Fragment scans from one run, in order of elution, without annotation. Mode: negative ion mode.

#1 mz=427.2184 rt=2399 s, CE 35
pk 149.1616 188 | pk 192.8546 47 | pk 237.2016 194 | pk 265.1181 54 | pk 281.2242 44 | pk 321.2766 52 | pk 325.3059 117 | pk 339.3450 131 | pk 381.1944 999 | pk 383.3537 597

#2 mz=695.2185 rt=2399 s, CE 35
pk 279.1635 36 | pk 297.0970 66 | pk 309.2069 419 | pk 312.1989 78 | pk 324.2170 295 | pk 327.1501 876 | pk 337.1674 53 | pk 339.1923 999 | pk 650.3813 47 | pk 651.2563 205

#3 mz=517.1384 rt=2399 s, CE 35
pk 167.1064 292 | pk 189.1313 965 | pk 192.9961 312 | pk 211.0746 999 | pk 223.1366 206 | pk 249.1157 927 | pk 283.0841 396 | pk 417.2386 529 | pk 473.2493 508 | pk 499.2939 205

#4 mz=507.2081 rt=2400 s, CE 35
pk 174.8677 25 | pk 315.2497 36 | pk 448.2061 46 | pk 462.1612 999 | pk 489.4725 131 | pk 490.4412 270

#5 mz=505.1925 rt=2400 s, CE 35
pk 156.9688 141 | pk 173.0309 190 | pk 175.1054 312 | pk 191.0305 116 | pk 329.0746 188 | pk 337.2051 127 | pk 387.1605 232 | pk 445.2508 700 | pk 486.2651 197 | pk 487.3285 999

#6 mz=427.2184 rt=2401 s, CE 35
pk 148.9387 69 | pk 233.1239 33 | pk 237.1734 176 | pk 269.0532 32 | pk 325.1002 27 | pk 339.3373 128 | pk 381.2411 999 | pk 382.1681 27 | pk 383.4182 233 | pk 409.4348 30

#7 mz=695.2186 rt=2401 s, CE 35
pk 279.1552 34 | pk 297.0997 58 | pk 309.1836 378 | pk 312.1690 76 | pk 324.1676 256 | pk 327.2009 854 | pk 339.1755 999 | pk 357.3112 43 | pk 650.6074 46 | pk 651.3505 143

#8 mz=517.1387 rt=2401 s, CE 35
pk 167.0451 249 | pk 189.1501 901 | pk 193.0400 207 | pk 211.1017 999 | pk 223.1481 221 | pk 249.1178 744 | pk 267.0917 186 | pk 283.1351 426 | pk 417.2171 320 | pk 473.2858 266

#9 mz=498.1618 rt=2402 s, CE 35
pk 174.9635 163 | pk 215.0586 167 | pk 306.1514 566 | pk 322.2770 811 | pk 437.2442 242 | pk 438.2358 523 | pk 461.3488 216 | pk 462.1318 207 | pk 479.4472 380 | pk 480.3109 999

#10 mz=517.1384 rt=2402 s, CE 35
pk 167.1179 193 | pk 189.1046 804 | pk 193.0895 197 | pk 205.1099 138 | pk 211.0798 999 | pk 223.0888 186 | pk 249.1409 678 | pk 267.1005 143 | pk 283.1404 377 | pk 417.1569 203

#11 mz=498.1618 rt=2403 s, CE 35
pk 156.9353 117 | pk 174.9639 180 | pk 306.0800 999 | pk 321.1653 138 | pk 322.1194 747 | pk 437.5074 181 | pk 438.2708 287 | pk 462.2122 156 | pk 479.3747 211 | pk 480.1814 663

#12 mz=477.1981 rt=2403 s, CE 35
pk 161.0059 65 | pk 183.1631 208 | pk 233.0872 196 | pk 293.0890 277 | pk 299.1464 74 | pk 314.0677 472 | pk 315.1082 210 | pk 345.1735 999 | pk 357.0851 251 | pk 377.2360 175

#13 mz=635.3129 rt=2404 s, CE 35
pk 353.2286 50 | pk 375.3214 52 | pk 459.2763 241 | pk 473.1896 162 | pk 515.1495 72 | pk 575.2158 51 | pk 587.2215 141 | pk 589.2119 999 | pk 591.1890 91 | pk 617.2128 178

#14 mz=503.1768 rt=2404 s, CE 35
pk 160.9450 43 | pk 174.9335 60 | pk 298.9791 47 | pk 327.1877 156 | pk 399.1504 224 | pk 417.1227 170 | pk 443.1819 115 | pk 457.1668 313 | pk 459.1458 238 | pk 485.1641 999

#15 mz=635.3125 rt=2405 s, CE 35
pk 353.1235 79 | pk 375.1503 54 | pk 459.2800 170 | pk 473.3143 153 | pk 515.2416 61 | pk 575.2071 117 | pk 587.2119 112 | pk 589.1735 999 | pk 591.2017 80 | pk 617.3813 177

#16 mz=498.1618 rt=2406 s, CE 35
pk 175.1216 66 | pk 272.2518 66 | pk 306.2051 999 | pk 321.3194 107 | pk 322.2834 278 | pk 437.2393 97 | pk 438.3187 229 | pk 462.2372 77 | pk 479.5164 166 | pk 480.3327 387

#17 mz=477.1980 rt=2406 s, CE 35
pk 182.9895 231 | pk 293.0636 268 | pk 299.1855 335 | pk 314.1027 860 | pk 315.1200 291 | pk 345.2106 999 | pk 357.0950 305 | pk 377.2579 753 | pk 431.2086 173 | pk 449.2377 231

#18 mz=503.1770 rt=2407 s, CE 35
pk 156.9687 70 | pk 161.0164 64 | pk 174.9816 90 | pk 327.1028 178 | pk 399.0737 297 | pk 417.1986 151 | pk 443.1046 233 | pk 459.2496 324 | pk 484.1241 69 | pk 485.1870 999

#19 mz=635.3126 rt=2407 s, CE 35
pk 353.1756 73 | pk 459.3344 126 | pk 473.2943 240 | pk 503.1971 64 | pk 515.2579 49 | pk 575.2664 127 | pk 587.3032 144 | pk 589.2200 999 | pk 591.0001 72 | pk 617.3254 151

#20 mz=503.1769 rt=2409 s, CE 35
pk 160.9755 69 | pk 174.9472 96 | pk 327.1593 257 | pk 399.1849 207 | pk 417.2344 177 | pk 443.1812 324 | pk 457.1012 123 | pk 459.1051 195 | pk 467.2568 72 | pk 485.1432 999

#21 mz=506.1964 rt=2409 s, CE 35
pk 157.0152 181 | pk 173.0096 369 | pk 174.9120 488 | pk 373.3414 164 | pk 387.3656 159 | pk 445.2682 999 | pk 446.3164 516 | pk 486.7045 191 | pk 487.3458 950 | pk 488.2892 549

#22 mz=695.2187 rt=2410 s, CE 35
pk 297.1549 64 | pk 309.1417 353 | pk 310.1124 88 | pk 312.2096 68 | pk 324.1188 283 | pk 325.1241 67 | pk 327.1543 901 | pk 328.1326 163 | pk 339.1234 999 | pk 340.1296 204

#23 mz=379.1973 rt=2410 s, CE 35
pk 181.1425 21 | pk 199.2359 99 | pk 217.1678 999 | pk 259.0454 26 | pk 289.0486 39 | pk 319.1162 57 | pk 343.3014 36 | pk 361.3449 858

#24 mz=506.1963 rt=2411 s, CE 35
pk 172.9919 215 | pk 175.0337 292 | pk 193.0730 200 | pk 234.9852 203 | pk 387.2187 215 | pk 388.4041 293 | pk 445.2719 213 | pk 446.1959 959 | pk 470.1909 288 | pk 488.3274 999

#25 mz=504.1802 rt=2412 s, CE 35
pk 174.9963 161 | pk 299.0954 331 | pk 327.1801 273 | pk 328.2408 231 | pk 400.3021 149 | pk 443.1685 200 | pk 444.2667 229 | pk 460.2845 245 | pk 485.1707 497 | pk 486.1650 999

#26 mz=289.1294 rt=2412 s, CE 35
pk 201.1648 205 | pk 216.9681 125 | pk 229.2116 145 | pk 243.2581 300 | pk 245.1037 814 | pk 246.1903 128 | pk 259.1616 189 | pk 260.9542 341 | pk 271.1273 999 | pk 274.2073 179

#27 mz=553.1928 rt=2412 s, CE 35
pk 193.0996 44 | pk 327.2023 140 | pk 375.1035 999 | pk 389.0493 103 | pk 390.3276 56 | pk 391.2997 54 | pk 413.2198 47 | pk 414.1844 116 | pk 415.1113 45 | pk 535.2883 42

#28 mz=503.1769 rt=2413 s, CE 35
pk 157.0437 186 | pk 175.0070 160 | pk 299.1187 321 | pk 327.2318 350 | pk 328.1276 217 | pk 400.3147 189 | pk 443.2206 223 | pk 460.1965 180 | pk 485.2610 520 | pk 486.2407 999

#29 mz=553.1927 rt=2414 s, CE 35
pk 193.0549 34 | pk 327.2305 165 | pk 375.0514 999 | pk 389.1556 89 | pk 390.2081 49 | pk 391.2844 44 | pk 413.0975 35 | pk 414.2291 93 | pk 506.3768 34 | pk 535.2984 34

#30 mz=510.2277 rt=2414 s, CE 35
pk 333.2361 66 | pk 334.2596 251 | pk 348.2473 101 | pk 366.1919 74 | pk 430.1699 67 | pk 432.2000 69 | pk 450.2279 430 | pk 464.1034 999 | pk 465.9606 102 | pk 492.2356 420

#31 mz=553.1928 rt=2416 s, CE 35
pk 195.0919 26 | pk 327.1547 159 | pk 375.0023 999 | pk 389.0565 42 | pk 390.2284 48 | pk 391.2906 36 | pk 413.2370 29 | pk 414.2021 56 | pk 415.2709 29 | pk 506.4080 26

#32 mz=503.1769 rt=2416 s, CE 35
pk 174.9939 126 | pk 299.0644 205 | pk 327.2233 198 | pk 328.2612 194 | pk 400.0984 285 | pk 418.2504 124 | pk 444.2755 217 | pk 458.3311 158 | pk 460.2547 252 | pk 486.1656 999

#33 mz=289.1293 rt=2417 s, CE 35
pk 148.9472 296 | pk 179.1125 200 | pk 205.1051 374 | pk 211.1491 191 | pk 230.9568 202 | pk 245.0394 999 | pk 245.9929 382 | pk 259.1720 500 | pk 261.0898 506 | pk 271.1958 862

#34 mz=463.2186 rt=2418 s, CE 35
pk 143.0371 66 | pk 148.9466 116 | pk 159.0750 29 | pk 161.0233 430 | pk 178.9914 52 | pk 191.1176 69 | pk 232.9989 119 | pk 293.2401 108 | pk 331.2053 999

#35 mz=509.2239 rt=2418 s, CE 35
pk 161.1128 45 | pk 174.9977 79 | pk 333.2152 67 | pk 334.1851 77 | pk 348.2734 163 | pk 450.3210 332 | pk 464.2477 999 | pk 474.2511 53 | pk 480.1793 105 | pk 492.3548 347

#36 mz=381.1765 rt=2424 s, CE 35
pk 160.9844 96 | pk 177.0735 178 | pk 233.0652 20 | pk 249.2039 999 | pk 363.2780 21

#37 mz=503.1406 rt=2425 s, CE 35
pk 399.2160 446 | pk 417.1308 88 | pk 473.1983 130 | pk 485.1758 999

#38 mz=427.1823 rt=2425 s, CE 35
pk 251.1059 35 | pk 283.3563 45 | pk 305.3755 53 | pk 381.2512 999 | pk 383.2425 194 | pk 383.8482 105 | pk 391.1172 89 | pk 408.4153 80 | pk 409.2983 69 | pk 411.9627 100

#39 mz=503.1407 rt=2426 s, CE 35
pk 399.1174 491 | pk 417.2163 85 | pk 473.1411 153 | pk 485.1357 999

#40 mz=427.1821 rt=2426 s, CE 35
pk 130.9251 38 | pk 148.8222 32 | pk 161.0471 33 | pk 293.2844 71 | pk 365.1629 181 | pk 381.2722 999 | pk 382.1758 36 | pk 383.3169 152 | pk 397.4804 38 | pk 409.1099 370

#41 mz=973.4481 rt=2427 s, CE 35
pk 279.0977 999 | pk 515.1818 930 | pk 648.8755 290 | pk 797.0891 543 | pk 855.4837 485 | pk 875.0471 799 | pk 887.3953 516 | pk 897.2402 227 | pk 937.3843 704 | pk 955.1279 483

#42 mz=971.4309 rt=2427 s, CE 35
pk 551.4285 616 | pk 612.4151 343 | pk 795.5754 390 | pk 881.3835 999 | pk 953.4152 564

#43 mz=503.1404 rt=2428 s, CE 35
pk 399.1781 548 | pk 417.2045 90 | pk 473.2032 151 | pk 485.1918 999

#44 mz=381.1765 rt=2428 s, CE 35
pk 160.9992 90 | pk 177.1026 92 | pk 217.0813 48 | pk 218.1117 46 | pk 249.0912 999 | pk 293.1932 22

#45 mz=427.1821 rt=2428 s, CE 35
pk 231.2391 109 | pk 277.2618 83 | pk 285.0752 155 | pk 309.6851 82 | pk 365.1147 123 | pk 367.1736 420 | pk 381.2847 999 | pk 382.8171 387 | pk 398.3388 159 | pk 409.1754 358

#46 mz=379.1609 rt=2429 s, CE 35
pk 155.1522 68 | pk 171.1378 25 | pk 199.1434 76 | pk 201.1653 22 | pk 213.2093 90 | pk 217.1073 999 | pk 259.1304 195 | pk 361.2180 108

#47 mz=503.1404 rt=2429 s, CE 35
pk 399.1577 170 | pk 400.2384 405 | pk 417.2172 26 | pk 418.1745 56 | pk 473.1261 32 | pk 474.1746 131 | pk 485.1835 165 | pk 486.1831 999

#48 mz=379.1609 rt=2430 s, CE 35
pk 155.1157 79 | pk 171.1147 23 | pk 199.1403 80 | pk 213.0973 70 | pk 217.0819 999 | pk 241.0765 24 | pk 259.2103 192 | pk 361.2790 114

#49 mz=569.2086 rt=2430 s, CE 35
pk 393.3508 95 | pk 523.3043 21 | pk 525.2245 999 | pk 551.3398 110

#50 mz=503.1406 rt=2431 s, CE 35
pk 399.1515 204 | pk 400.1393 395 | pk 417.2792 43 | pk 418.2794 66 | pk 473.1842 47 | pk 474.1685 143 | pk 485.1673 253 | pk 486.1798 999

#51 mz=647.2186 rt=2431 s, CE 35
pk 397.0298 33 | pk 547.1987 35 | pk 603.2136 999 | pk 629.2537 25

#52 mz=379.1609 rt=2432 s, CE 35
pk 155.1001 58 | pk 199.1863 93 | pk 213.1400 75 | pk 217.1366 999 | pk 259.2019 201 | pk 361.3172 118

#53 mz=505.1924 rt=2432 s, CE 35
pk 399.2004 130 | pk 400.1423 292 | pk 401.2333 296 | pk 418.1631 55 | pk 445.1998 61 | pk 459.1062 76 | pk 474.1173 63 | pk 475.2174 110 | pk 486.1711 595 | pk 487.2724 999

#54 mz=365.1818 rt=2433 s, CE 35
pk 157.1631 77 | pk 161.0247 27 | pk 203.1958 685 | pk 245.2784 36 | pk 257.2323 27 | pk 301.2844 56 | pk 319.2400 53 | pk 347.2167 999

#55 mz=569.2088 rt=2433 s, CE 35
pk 393.3658 43 | pk 525.2559 999 | pk 551.3701 47

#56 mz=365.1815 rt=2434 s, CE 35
pk 157.1612 73 | pk 161.0168 24 | pk 203.1851 597 | pk 245.2083 41 | pk 301.2736 48 | pk 319.2627 41 | pk 347.2125 999

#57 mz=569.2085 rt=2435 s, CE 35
pk 393.2834 26 | pk 525.1760 999 | pk 551.2579 39

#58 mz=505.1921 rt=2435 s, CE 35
pk 399.1555 114 | pk 400.1434 401 | pk 401.2274 179 | pk 418.1843 60 | pk 445.2160 38 | pk 474.0982 142 | pk 475.3079 64 | pk 485.5339 63 | pk 486.2218 999 | pk 487.3062 450

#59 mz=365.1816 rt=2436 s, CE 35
pk 157.0681 56 | pk 203.0944 548 | pk 245.2373 26 | pk 301.1823 56 | pk 319.2267 54 | pk 347.3317 999

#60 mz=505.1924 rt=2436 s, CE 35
pk 175.0085 35 | pk 399.1935 135 | pk 400.1776 348 | pk 401.1433 273 | pk 418.1734 71 | pk 459.1621 68 | pk 474.1706 117 | pk 475.1932 77 | pk 486.1330 999 | pk 487.1673 703

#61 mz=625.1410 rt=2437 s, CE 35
pk 255.1208 31 | pk 271.0280 70 | pk 273.1025 30 | pk 300.0597 334 | pk 301.1129 999 | pk 343.1881 143 | pk 463.1236 58 | pk 606.6819 32 | pk 607.3233 32

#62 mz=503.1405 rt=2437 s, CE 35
pk 399.1498 309 | pk 400.2051 462 | pk 417.1693 49 | pk 418.2616 68 | pk 473.2625 71 | pk 474.2381 152 | pk 485.3246 528 | pk 486.1874 999

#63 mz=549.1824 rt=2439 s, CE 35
pk 341.1896 999 | pk 387.1648 144 | pk 417.2526 112 | pk 445.3551 136 | pk 489.1577 294 | pk 503.0391 294 | pk 507.3229 206 | pk 517.1706 121 | pk 530.3067 269 | pk 531.1955 265

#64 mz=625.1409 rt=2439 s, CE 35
pk 255.0967 44 | pk 271.1378 66 | pk 300.1573 460 | pk 301.1284 999 | pk 343.1787 132 | pk 373.1450 21 | pk 463.2310 53 | pk 606.5270 32 | pk 607.3876 43

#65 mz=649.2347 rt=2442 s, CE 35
pk 561.3123 21 | pk 605.2680 999 | pk 631.1041 32

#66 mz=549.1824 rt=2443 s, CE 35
pk 179.1149 20 | pk 341.0767 999 | pk 502.2234 41 | pk 502.8657 233

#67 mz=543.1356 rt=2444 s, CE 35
pk 399.2470 31 | pk 499.1153 999 | pk 513.3148 26 | pk 524.1693 21 | pk 525.2353 82

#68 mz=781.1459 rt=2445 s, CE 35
pk 489.2118 163 | pk 531.2156 107 | pk 693.1211 999 | pk 736.7405 85

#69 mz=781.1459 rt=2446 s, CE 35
pk 447.2455 30 | pk 448.2057 37 | pk 489.0505 38 | pk 490.2515 166 | pk 531.3008 34 | pk 532.2247 110 | pk 692.2945 50 | pk 694.1226 999 | pk 737.9926 110 | pk 764.3491 82

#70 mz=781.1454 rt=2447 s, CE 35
pk 489.2183 182 | pk 531.1125 128 | pk 693.1371 999 | pk 736.8591 68

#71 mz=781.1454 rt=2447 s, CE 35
pk 448.0863 33 | pk 489.0775 81 | pk 490.1791 185 | pk 531.5167 96 | pk 532.3582 116 | pk 617.6005 25 | pk 693.3949 111 | pk 694.2222 999 | pk 737.6142 40 | pk 738.3375 32

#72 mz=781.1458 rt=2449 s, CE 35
pk 489.2125 189 | pk 531.1718 127 | pk 693.1361 999 | pk 736.8126 71

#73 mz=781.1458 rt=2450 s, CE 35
pk 446.9470 59 | pk 490.2556 193 | pk 531.3320 55 | pk 532.0468 67 | pk 538.3157 57 | pk 620.2209 98 | pk 662.3601 64 | pk 693.4910 169 | pk 694.2209 999 | pk 764.1924 115

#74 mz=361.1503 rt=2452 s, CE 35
pk 155.1696 315 | pk 199.0909 999 | pk 343.2632 28

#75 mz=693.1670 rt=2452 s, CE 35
pk 285.0428 559 | pk 327.1721 92 | pk 429.2760 20 | pk 488.3074 161 | pk 489.2424 999 | pk 531.1330 82 | pk 633.2820 21

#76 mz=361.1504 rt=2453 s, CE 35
pk 155.1130 283 | pk 199.0528 999 | pk 343.0459 27

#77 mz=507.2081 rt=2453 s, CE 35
pk 303.2599 68 | pk 345.3104 38 | pk 447.2236 22 | pk 461.2852 999 | pk 489.3721 52

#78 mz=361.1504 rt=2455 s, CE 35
pk 155.0862 275 | pk 199.0767 999 | pk 343.1870 27

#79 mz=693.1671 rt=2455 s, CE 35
pk 285.0879 561 | pk 327.0840 90 | pk 429.0895 40 | pk 488.2885 148 | pk 489.1738 999 | pk 531.1151 92 | pk 633.2846 29

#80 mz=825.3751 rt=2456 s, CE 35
pk 361.1046 182 | pk 581.0881 171 | pk 597.3168 174 | pk 616.4370 254 | pk 649.3289 532 | pk 739.2630 454 | pk 745.3898 358 | pk 765.2430 181 | pk 781.3619 999 | pk 807.2062 376

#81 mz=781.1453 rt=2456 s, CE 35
pk 490.9684 229 | pk 533.0187 211 | pk 621.2392 188 | pk 633.4437 196 | pk 639.2724 140 | pk 663.3208 226 | pk 695.1567 999 | pk 762.9172 147 | pk 764.2582 160 | pk 765.4246 410

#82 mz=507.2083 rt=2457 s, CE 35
pk 303.1110 40 | pk 345.1032 46 | pk 447.3570 31 | pk 461.3061 999 | pk 489.3463 66

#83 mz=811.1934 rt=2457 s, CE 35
pk 477.2358 33 | pk 563.3011 191 | pk 605.1389 999 | pk 723.1329 57 | pk 766.3321 34 | pk 767.0339 274 | pk 793.2020 22

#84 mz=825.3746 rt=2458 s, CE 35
pk 597.5670 222 | pk 616.3199 435 | pk 633.9677 439 | pk 649.3241 634 | pk 735.2001 311 | pk 739.3195 457 | pk 745.4075 669 | pk 781.3026 999 | pk 806.3954 271 | pk 807.3354 590

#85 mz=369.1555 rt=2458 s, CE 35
pk 212.9698 20 | pk 250.0472 39 | pk 287.1312 47 | pk 309.2758 38 | pk 325.1143 63 | pk 325.7170 45 | pk 327.2764 49 | pk 351.1661 999 | pk 353.4121 42

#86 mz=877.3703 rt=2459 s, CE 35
pk 414.1968 177 | pk 414.8820 220 | pk 521.4650 203 | pk 539.0208 307 | pk 697.1113 166 | pk 701.3257 944 | pk 725.5768 321 | pk 833.1769 647 | pk 858.2842 163 | pk 859.3965 999

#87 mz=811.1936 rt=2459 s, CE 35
pk 563.3223 156 | pk 605.1761 999 | pk 723.1326 25 | pk 766.8834 204

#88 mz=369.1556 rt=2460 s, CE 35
pk 161.0831 49 | pk 209.0562 36 | pk 289.2379 40 | pk 309.2165 59 | pk 324.9922 71 | pk 326.2810 59 | pk 338.9943 35 | pk 341.2247 74 | pk 351.2304 999 | pk 353.9739 59

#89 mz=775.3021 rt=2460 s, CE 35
pk 463.4006 295 | pk 593.3199 247 | pk 595.3077 555 | pk 611.1374 999 | pk 613.2044 594 | pk 685.3804 276 | pk 689.4243 205 | pk 715.2764 139 | pk 731.0660 260 | pk 757.2554 407

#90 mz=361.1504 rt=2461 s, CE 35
pk 155.0954 229 | pk 156.0692 294 | pk 199.0567 649 | pk 200.1369 999 | pk 344.1717 36

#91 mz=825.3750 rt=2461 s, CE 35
pk 616.2488 834 | pk 634.2550 627 | pk 649.4743 281 | pk 703.4244 196 | pk 735.4427 253 | pk 739.3498 225 | pk 745.3829 426 | pk 781.3266 999 | pk 806.4000 349 | pk 807.3658 796

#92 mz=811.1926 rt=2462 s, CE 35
pk 563.1688 120 | pk 605.1994 999 | pk 766.9142 180

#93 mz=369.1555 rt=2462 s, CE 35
pk 177.0697 24 | pk 207.2286 62 | pk 212.9627 94 | pk 217.1878 36 | pk 290.8710 26 | pk 296.1624 29 | pk 297.3351 55 | pk 309.2642 41 | pk 323.3492 149 | pk 351.2255 999

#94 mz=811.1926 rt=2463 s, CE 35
pk 520.3451 36 | pk 563.1333 48 | pk 564.1381 71 | pk 605.0893 277 | pk 606.2788 999 | pk 767.3555 64 | pk 768.0921 250 | pk 775.8889 34 | pk 793.1662 49 | pk 794.2543 52

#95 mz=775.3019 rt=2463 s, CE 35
pk 431.1326 192 | pk 463.2664 266 | pk 563.2346 202 | pk 595.1564 487 | pk 599.3575 356 | pk 611.2191 680 | pk 613.3104 634 | pk 714.6094 187 | pk 731.3408 999 | pk 757.2529 766

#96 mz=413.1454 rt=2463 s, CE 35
pk 233.1936 616 | pk 290.2294 971 | pk 311.3164 892 | pk 322.1324 569 | pk 325.1442 999 | pk 333.2532 550 | pk 335.3027 720 | pk 369.2618 664 | pk 381.4253 757 | pk 394.7026 757

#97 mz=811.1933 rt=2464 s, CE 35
pk 519.4709 69 | pk 520.3360 53 | pk 564.3408 108 | pk 605.2474 363 | pk 606.1739 999 | pk 631.7914 47 | pk 724.2430 125 | pk 767.1332 164 | pk 767.9156 253 | pk 794.1700 120

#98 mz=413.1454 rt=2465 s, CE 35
pk 174.9921 772 | pk 217.8247 517 | pk 251.0735 999 | pk 258.1794 608 | pk 291.2064 859 | pk 293.0045 838 | pk 310.8167 485 | pk 336.8542 453 | pk 368.3899 389 | pk 396.0783 643

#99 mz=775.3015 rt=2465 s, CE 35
pk 361.2404 356 | pk 431.0986 152 | pk 595.2445 245 | pk 611.2426 520 | pk 613.1893 772 | pk 643.2653 139 | pk 727.1586 134 | pk 731.2537 999 | pk 756.8226 261 | pk 757.4927 559

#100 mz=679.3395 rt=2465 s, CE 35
pk 323.1380 136 | pk 503.3403 995 | pk 521.3425 169 | pk 617.4227 107 | pk 619.2734 177 | pk 633.3566 999 | pk 634.4312 124 | pk 635.2806 800 | pk 643.3748 117 | pk 661.3626 548

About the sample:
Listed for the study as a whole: Petroselinum crispum, blank sample
MS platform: LTQ-FT (Thermo Fisher Scientific)
This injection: treatment: greenhouse grown; tissue: shoot; organism: Petroselinum crispum
Title: LC-MS analysis of parsley
